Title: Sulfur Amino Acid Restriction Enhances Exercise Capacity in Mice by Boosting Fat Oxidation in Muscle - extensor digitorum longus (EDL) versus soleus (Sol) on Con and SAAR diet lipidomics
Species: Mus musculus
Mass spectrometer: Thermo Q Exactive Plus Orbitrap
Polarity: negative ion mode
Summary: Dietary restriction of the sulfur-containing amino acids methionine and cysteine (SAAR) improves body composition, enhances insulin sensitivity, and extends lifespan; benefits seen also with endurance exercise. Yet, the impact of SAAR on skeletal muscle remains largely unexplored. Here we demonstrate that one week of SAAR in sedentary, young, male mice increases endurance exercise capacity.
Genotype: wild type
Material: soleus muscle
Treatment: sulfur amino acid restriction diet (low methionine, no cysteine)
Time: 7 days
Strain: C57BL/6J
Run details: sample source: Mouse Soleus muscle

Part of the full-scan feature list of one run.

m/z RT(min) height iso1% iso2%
717.714 16.65 1.7e6 55 14
870.705 16.70 1.1e7 57 16
846.660 16.70 5.3e6 52 39
566.552 16.70 1.8e6 40 9
873.678 16.70 1.4e6 57 17
902.686 16.70 1.3e6 54 16
692.621 16.77 3.3e6 51 13
683.196 16.82 2.5e6 41 65
887.724 16.82 1.3e6 - -
535.546 16.84 1.9e6 41 9
755.668 16.89 2.4e6 54 14
680.621 16.93 3.4e7 47 11
656.576 16.93 3.0e6 47 34
620.599 16.93 2.2e6 45 9
423.421 16.96 7.1e6 30 6
683.596 16.96 4.9e6 48 19
706.636 16.98 6.2e7 49 13
682.592 16.98 5.2e6 - -
709.610 16.98 5.1e6 46 11
646.614 16.98 3.4e6 55 14
655.553 16.98 3.0e6 31 8
681.569 17.07 2.7e6 30 -
917.708 17.12 1.5e6 53 -
797.382 17.21 1.4e6 40 10
694.637 17.24 2.7e7 47 12
794.409 17.24 1.2e7 41 10
745.455 17.24 2.6e6 61 24
670.592 17.24 2.2e6 47 34
697.611 17.24 2.0e6 45 -
634.614 17.24 1.6e6 48 12
759.759 17.26 1.3e6 62 18
943.725 17.28 2.3e6 66 -
437.436 17.31 6.2e6 31 5
930.717 17.31 2.3e6 61 19
594.583 17.31 1.5e6 44 10
828.651 17.40 1.5e6 56 16
623.610 17.42 1.8e6 47 12
716.604 17.45 1.2e6 - -
969.740 17.47 2.5e6 63 -
760.630 17.51 2.0e7 - -
744.635 17.51 1.0e7 27 -
919.724 17.51 3.2e6 65 -
708.652 17.54 4.7e7 48 13
684.608 17.54 4.0e6 47 34
711.626 17.54 3.9e6 50 13
648.629 17.54 2.6e6 47 11
759.626 17.58 4.0e7 - -
743.632 17.58 2.0e7 - -
683.584 17.58 2.7e6 - -
761.633 17.61 5.7e6 - -
451.452 17.63 3.4e6 34 6
739.658 17.65 6.2e6 47 12
945.741 17.65 6.0e6 61 -
921.695 17.65 1.5e6 71 -
971.756 17.77 5.8e6 66 -
947.711 17.77 1.9e6 94 62
722.668 17.79 2.7e6 - -
825.413 17.79 1.5e6 42 13
822.440 17.82 1.6e7 40 11
723.663 17.82 3.2e6 42 -
921.740 17.89 2.6e6 61 -
465.468 17.93 3.4e6 33 5
947.756 17.98 6.9e6 62 19
923.711 17.98 1.6e6 71 51
973.772 18.05 6.2e6 61 23
950.730 18.05 1.6e6 71 36
949.727 18.07 1.6e6 - -
479.484 18.24 1.6e6 36 9
311.169 18.26 4.1e6 18 -
421.227 18.26 4.0e6 23 3
325.185 18.26 3.7e6 20 -
746.606 18.26 3.4e6 50 13
764.607 18.26 2.7e6 21 4
339.200 18.26 2.7e6 21 -
265.148 18.26 1.8e6 14 -
297.153 18.28 1.9e6 19 -
839.620 18.28 1.3e6 53 23
850.472 18.33 1.1e7 45 12
853.445 18.33 2.3e6 46 11
493.499 18.49 1.9e6 36 6
665.501 18.56 1.3e6 52 16
794.621 18.61 9.6e6 47 14
793.615 18.63 6.8e6 - -
878.503 18.79 8.0e6 46 13
881.475 18.79 1.2e6 47 15
521.530 18.91 1.3e6 40 -
885.676 19.12 1.8e6 58 45
719.588 19.16 2.9e6 48 36
906.534 19.21 3.0e6 48 15
911.691 19.23 2.0e6 71 47
716.617 19.28 1.7e6 - -
861.677 19.30 5.3e6 66 27
887.691 19.37 2.7e6 64 47
913.706 19.49 2.3e6 68 47
937.751 19.51 1.3e6 68 25
889.706 19.68 1.6e6 61 42
913.750 19.68 1.5e6 60 21
242.176 19.70 1.2e6 - -
939.766 19.79 1.9e6 66 23
915.722 19.82 1.9e6 66 46
915.766 20.00 1.4e6 66 20
465.307 20.02 3.2e6 29 -
941.782 20.09 1.8e6 66 20
917.737 20.16 2.1e6 70 50
893.738 20.33 1.3e6 58 40
919.753 20.47 2.3e6 67 47
946.772 20.54 1.4e6 62 28
945.768 20.56 1.4e6 - -
921.769 20.81 1.7e6 69 48
